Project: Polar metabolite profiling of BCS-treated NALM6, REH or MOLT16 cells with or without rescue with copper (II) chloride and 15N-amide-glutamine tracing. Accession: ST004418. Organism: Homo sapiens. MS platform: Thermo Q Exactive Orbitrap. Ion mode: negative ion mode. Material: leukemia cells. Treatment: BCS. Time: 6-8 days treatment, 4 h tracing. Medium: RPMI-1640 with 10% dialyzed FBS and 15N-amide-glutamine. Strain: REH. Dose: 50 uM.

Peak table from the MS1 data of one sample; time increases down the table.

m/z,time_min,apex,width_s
241.975,6.74,2.4e5,6
258.094,6.77,7.4e5,9
127.005,6.77,3.9e5,6
143.109,6.77,3.1e5,31
368.010,6.77,3.1e5,3
142.016,6.77,2.3e5,16
395.052,6.78,2.9e5,6
257.934,6.78,1.6e5,7
174.985,6.79,2.1e6,7
112.990,6.79,1.6e6,32
153.994,6.79,1.3e6,7
178.993,6.79,6.0e5,29
174.003,6.79,3.7e5,12
105.020,6.79,2.5e5,6
395.947,6.81,4.4e5,13
395.941,6.81,4.4e5,9
812.921,6.81,1.9e6,6
586.993,6.81,1.5e6,8
106.042,6.81,9.6e5,9
594.980,6.81,6.6e5,3
395.995,6.81,5.9e5,3
306.967,6.81,5.8e5,3
395.016,6.81,4.6e5,4
91.030,6.81,4.0e5,9
396.934,6.81,3.1e5,9
167.989,6.81,2.9e5,15
395.757,6.81,2.7e5,6
593.983,6.81,2.5e5,4
337.014,6.81,2.4e5,20
140.992,6.81,2.4e5,7
138.971,6.81,2.3e5,9
306.844,6.81,2.2e5,4
82.041,6.81,2.1e5,6
228.008,6.81,2.1e5,8
230.996,6.81,2.0e5,9
307.126,6.81,2.0e5,4
310.978,6.81,2.0e5,6
115.078,6.81,1.8e5,31
391.034,6.83,1.0e6,7
409.044,6.83,8.3e5,3
